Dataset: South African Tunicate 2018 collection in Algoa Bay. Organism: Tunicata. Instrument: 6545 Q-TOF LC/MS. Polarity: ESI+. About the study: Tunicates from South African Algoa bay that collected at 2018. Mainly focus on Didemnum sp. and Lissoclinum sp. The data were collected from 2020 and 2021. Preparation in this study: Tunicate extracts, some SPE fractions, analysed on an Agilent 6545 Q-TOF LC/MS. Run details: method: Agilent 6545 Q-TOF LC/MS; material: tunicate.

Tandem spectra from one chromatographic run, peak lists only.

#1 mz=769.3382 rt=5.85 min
[[77.0271, 4];[117.0307, 3];[121.0262, 9];[175.1419, 4];[184.0732, 19];[185.0772, 5];[229.1201, 4];[247.0942, 7];[264.0457, 4];[293.0818, 8];[339.1917, 5];[353.1747, 7];[355.1880, 13];[371.1852, 18];[403.1566, 6];[436.1356, 4];[437.1433, 23];[769.3386, 100]]

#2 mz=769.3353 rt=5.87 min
[[121.0258, 10];[149.0573, 6];[184.0730, 23];[247.0945, 9];[293.0816, 10];[353.1740, 6];[355.1874, 20];[371.1825, 18];[436.1344, 7];[437.1432, 19];[677.3627, 5];[769.3384, 100]]

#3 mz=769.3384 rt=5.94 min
[[86.0965, 6];[121.0262, 12];[184.0733, 28];[247.0945, 11];[293.0818, 17];[353.1728, 17];[355.1873, 9];[371.1849, 29];[403.1509, 5];[437.1439, 20];[572.5106, 5];[769.3367, 100]]

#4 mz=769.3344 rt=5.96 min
[[86.9070, 5];[91.9069, 5];[117.9443, 5];[121.0257, 10];[164.8950, 5];[184.0737, 29];[185.0765, 8];[206.0030, 6];[315.6803, 5];[353.1726, 16];[355.1867, 13];[356.2618, 6];[371.1832, 21];[372.1724, 7];[393.3791, 6];[437.1437, 25];[626.9534, 6];[769.3347, 100]]

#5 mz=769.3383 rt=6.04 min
[[86.0966, 6];[121.0253, 12];[123.9037, 5];[143.0180, 5];[184.0737, 31];[205.0485, 6];[247.0951, 12];[293.0826, 11];[353.1717, 13];[355.1891, 10];[371.1841, 27];[437.1436, 27];[440.1032, 7];[469.0607, 6];[492.0836, 6];[621.4650, 6];[638.2088, 6];[769.3376, 100]]

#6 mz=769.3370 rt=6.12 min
[[121.0260, 10];[184.0735, 29];[229.1190, 6];[247.0948, 7];[275.0745, 5];[293.0827, 7];[322.2848, 5];[353.1722, 8];[355.1875, 14];[361.7293, 4];[371.1822, 14];[372.1710, 4];[436.1344, 6];[437.1423, 36];[769.3368, 100]]

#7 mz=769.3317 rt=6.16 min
[[90.8816, 5];[121.0260, 11];[184.0734, 47];[219.0349, 7];[247.0952, 7];[285.1526, 7];[293.0821, 8];[353.1734, 10];[355.1894, 7];[371.1807, 21];[437.1429, 27];[494.5346, 7];[538.0265, 7];[606.2193, 7];[769.3369, 100]]

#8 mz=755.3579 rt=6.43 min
[[133.0620, 8];[149.0577, 9];[184.0732, 14];[192.0753, 7];[229.1198, 7];[231.0994, 6];[247.0942, 8];[287.1249, 6];[337.1766, 6];[339.1940, 8];[355.1880, 32];[356.1947, 12];[357.2029, 39];[358.2112, 12];[359.2169, 12];[421.1481, 15];[423.1605, 14];[755.3599, 100]]

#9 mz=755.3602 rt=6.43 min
[[149.0578, 5];[184.0727, 12];[192.0763, 6];[229.1202, 5];[231.1364, 5];[247.0939, 6];[287.1259, 6];[337.1790, 6];[339.1935, 7];[355.1887, 32];[356.1929, 7];[357.2036, 36];[358.2103, 13];[359.2196, 7];[387.1617, 5];[421.1474, 17];[423.1654, 13];[755.3593, 100]]

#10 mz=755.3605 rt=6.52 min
[[133.0623, 6];[146.9817, 5];[149.0577, 10];[184.0730, 12];[192.0759, 12];[231.0971, 5];[247.0940, 8];[287.1264, 5];[339.1931, 6];[355.1875, 35];[356.1962, 12];[357.2033, 38];[358.2120, 12];[359.2191, 6];[387.1610, 6];[421.1494, 16];[423.1579, 15];[755.3600, 100]]

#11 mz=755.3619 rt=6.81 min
[[146.9816, 6];[149.0581, 7];[184.0590, 7];[184.0730, 37];[192.0750, 5];[247.0937, 11];[288.1355, 6];[301.1398, 7];[328.0281, 6];[339.1930, 8];[355.1861, 35];[356.1948, 15];[357.2039, 57];[358.2067, 12];[359.2193, 24];[421.1490, 14];[423.1609, 9];[755.3610, 100]]

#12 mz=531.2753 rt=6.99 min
[[131.0886, 1];[182.9306, 1];[211.0396, 2];[293.8516, 1];[343.2238, 12];[451.2815, 15];[514.8853, 1];[531.2744, 100]]

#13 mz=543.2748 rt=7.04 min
[[101.1287, 1];[180.8192, 1];[209.0793, 1];[211.0397, 3];[215.0422, 1];[227.0045, 1];[292.7555, 1];[355.2246, 15];[377.9930, 1];[410.3989, 1];[447.5182, 1];[463.2815, 19];[543.2745, 100]]

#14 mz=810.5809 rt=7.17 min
[[86.0964, 14];[125.0004, 7];[184.0733, 100];[185.0771, 5];[810.5712, 63]]

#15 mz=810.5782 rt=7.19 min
[[86.0965, 13];[124.9999, 5];[184.0731, 100];[185.0767, 5];[682.4497, 5];[810.5693, 65]]

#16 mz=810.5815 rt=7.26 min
[[86.0966, 13];[124.9997, 5];[184.0732, 100];[185.0772, 8];[810.5700, 81]]

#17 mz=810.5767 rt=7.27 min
[[86.0965, 12];[124.9996, 5];[184.0733, 100];[185.0764, 7];[682.4511, 5];[810.5701, 79]]

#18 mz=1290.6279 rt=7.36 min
[[83.0493, 4];[337.0245, 19];[393.0859, 13];[469.1177, 14];[525.1772, 35];[581.2419, 90];[637.3052, 100];[836.0377, 5]]

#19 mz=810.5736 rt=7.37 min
[[86.0965, 12];[124.9999, 6];[184.0732, 100];[185.0773, 7];[810.5701, 62]]

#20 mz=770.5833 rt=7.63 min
[[86.0965, 11];[93.0699, 5];[107.0855, 4];[124.9998, 5];[184.0732, 100];[255.2108, 5];[273.2211, 5];[290.2481, 5];[361.2735, 14]]

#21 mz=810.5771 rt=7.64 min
[[86.0964, 11];[124.9996, 4];[184.0732, 100];[185.0768, 8];[186.0774, 4];[810.5692, 98]]

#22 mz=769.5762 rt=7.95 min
[[86.0964, 19];[124.9998, 6];[146.9819, 12];[184.0733, 100];[185.0770, 16];[329.2408, 6];[628.5360, 5];[769.5763, 54]]

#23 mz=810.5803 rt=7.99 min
[[86.0965, 12];[124.9998, 7];[184.0732, 100];[185.0767, 11];[186.0774, 5];[682.4525, 6];[810.5701, 53]]

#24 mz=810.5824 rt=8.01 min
[[86.0965, 12];[124.9999, 5];[184.0733, 100];[185.0767, 8];[810.5715, 33]]

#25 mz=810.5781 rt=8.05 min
[[86.0965, 12];[124.9996, 6];[184.0732, 100];[185.0769, 9];[186.0782, 5];[682.4512, 10];[810.5696, 76]]

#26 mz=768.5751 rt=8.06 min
[[86.0964, 18];[124.9997, 5];[146.9818, 14];[184.0732, 100];[585.4843, 6];[709.4734, 6]]

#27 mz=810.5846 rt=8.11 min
[[86.0965, 11];[124.9998, 4];[184.0733, 100];[185.0769, 11];[186.0774, 5]]

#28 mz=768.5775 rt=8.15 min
[[86.0965, 12];[124.9997, 4];[146.9816, 10];[184.0732, 100];[585.4804, 4];[709.4752, 4];[768.5711, 6]]

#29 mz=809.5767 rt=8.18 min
[[86.0966, 12];[125.0000, 6];[146.9815, 5];[184.0733, 100];[185.0769, 17];[809.5844, 4]]

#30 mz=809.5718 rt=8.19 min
[[86.0965, 13];[124.9999, 7];[184.0733, 100];[185.0770, 14]]

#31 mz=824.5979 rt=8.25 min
[[86.0965, 13];[124.9996, 4];[184.0733, 100];[185.0772, 5]]

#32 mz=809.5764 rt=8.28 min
[[86.0965, 13];[124.9999, 6];[146.9817, 8];[184.0733, 100];[185.0769, 15];[809.5862, 5]]

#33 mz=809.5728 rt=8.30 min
[[86.0965, 14];[125.0000, 6];[146.9818, 8];[184.0733, 100];[185.0769, 16];[809.5831, 7]]

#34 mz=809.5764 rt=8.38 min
[[86.0965, 16];[124.9997, 5];[146.9818, 9];[184.0732, 100];[185.0768, 15];[626.5216, 5]]

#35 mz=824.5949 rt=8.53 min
[[86.0966, 11];[124.9999, 5];[184.0734, 100];[696.4647, 9];[824.5859, 67]]

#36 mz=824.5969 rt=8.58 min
[[86.0966, 11];[124.9997, 5];[184.0734, 100];[696.4660, 9];[824.5857, 75]]

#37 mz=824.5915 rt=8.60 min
[[86.0965, 11];[124.9997, 6];[184.0733, 100];[696.4652, 13];[824.5861, 90]]

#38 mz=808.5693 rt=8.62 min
[[86.0966, 16];[124.9999, 6];[146.9819, 14];[184.0734, 100];[185.0771, 6];[625.5179, 7];[749.5080, 5];[808.5800, 7]]

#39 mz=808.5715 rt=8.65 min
[[86.0966, 18];[124.9999, 6];[146.9818, 19];[184.0734, 100];[185.0770, 6];[625.5176, 10];[749.5094, 8];[808.5793, 9]]

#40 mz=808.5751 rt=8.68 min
[[86.0965, 20];[124.9999, 5];[146.9818, 27];[184.0734, 100];[185.0768, 5];[625.5166, 13];[749.5089, 10];[808.5812, 11]]

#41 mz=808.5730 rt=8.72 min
[[86.0966, 17];[124.9998, 5];[146.9818, 18];[184.0734, 100];[185.0769, 6];[625.5172, 11];[749.5081, 8];[808.5791, 10]]

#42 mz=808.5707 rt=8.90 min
[[86.0965, 17];[124.9999, 5];[146.9818, 20];[184.0733, 100];[185.0769, 8];[625.5167, 10];[749.5090, 8]]

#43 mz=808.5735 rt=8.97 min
[[86.0965, 16];[124.9997, 5];[146.9818, 21];[184.0733, 100];[185.0769, 7];[625.5162, 10];[749.5072, 6];[808.5837, 13]]

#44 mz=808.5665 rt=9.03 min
[[86.0966, 14];[124.9998, 5];[146.9819, 16];[184.0734, 100];[185.0769, 8];[625.5168, 9];[749.5134, 6]]

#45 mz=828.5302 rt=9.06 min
[[86.0965, 10];[146.9818, 11];[184.0735, 28];[185.0767, 4];[320.7799, 4];[393.3683, 4];[769.5133, 6];[792.5598, 100]]

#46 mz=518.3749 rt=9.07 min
[[249.0679, 12];[305.1302, 31];[361.1929, 100];[417.2550, 53];[473.3177, 48]]

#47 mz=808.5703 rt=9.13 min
[[86.0966, 17];[124.9999, 5];[146.9818, 19];[184.0733, 100];[185.0768, 8];[625.5176, 10];[749.5067, 8]]

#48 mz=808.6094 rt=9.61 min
[[86.0965, 14];[124.9995, 5];[146.9817, 12];[184.0733, 100];[185.0771, 7];[625.5189, 7];[749.5068, 7]]

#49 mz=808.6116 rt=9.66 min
[[86.0965, 16];[124.9996, 6];[146.9815, 14];[184.0733, 100];[185.0766, 6];[625.5165, 6]]

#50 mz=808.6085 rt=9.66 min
[[86.0966, 15];[124.9998, 5];[146.9817, 13];[184.0733, 100];[185.0763, 6];[625.5126, 6]]

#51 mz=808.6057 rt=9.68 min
[[86.0965, 11];[124.9998, 4];[146.9818, 12];[184.0733, 100];[185.0770, 6];[625.5157, 5]]

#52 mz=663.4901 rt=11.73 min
[[178.0823, 2];[224.8726, 3];[263.0196, 2];[313.2748, 5];[327.0775, 8];[351.2309, 3];[383.1402, 14];[439.2034, 22];[495.2665, 39];[548.7452, 3];[551.3267, 21];[599.5206, 5];[607.3912, 12];[644.1967, 3];[663.4944, 100]]

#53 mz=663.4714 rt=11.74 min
[[327.0789, 18];[383.1407, 42];[439.2032, 58];[495.2656, 100];[551.3289, 56];[607.3909, 37]]

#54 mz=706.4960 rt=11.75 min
[[327.0783, 7];[383.1391, 26];[439.2036, 54];[495.2659, 100];[551.3295, 50];[607.3911, 48];[663.4539, 36]]

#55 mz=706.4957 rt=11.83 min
[[327.0780, 7];[383.1407, 27];[439.2029, 48];[495.2656, 100];[551.3279, 55];[607.3909, 56];[663.4537, 39]]

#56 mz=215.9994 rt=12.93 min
[[87.9770, 100];[173.9885, 63]]

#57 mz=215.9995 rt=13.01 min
[[87.9770, 100];[173.9885, 58]]

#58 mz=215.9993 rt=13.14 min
[[87.9770, 100];[173.9886, 63]]

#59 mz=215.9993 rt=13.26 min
[[87.9770, 100];[173.9884, 62]]

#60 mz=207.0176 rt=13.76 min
[[83.0604, 7];[115.9640, 100];[116.9718, 5];[124.0870, 9];[133.9745, 33];[148.0867, 19];[149.0708, 13];[156.9910, 8];[165.1133, 33];[165.9908, 7];[166.0974, 12];[184.0016, 15];[189.1133, 10];[190.0973, 22]]
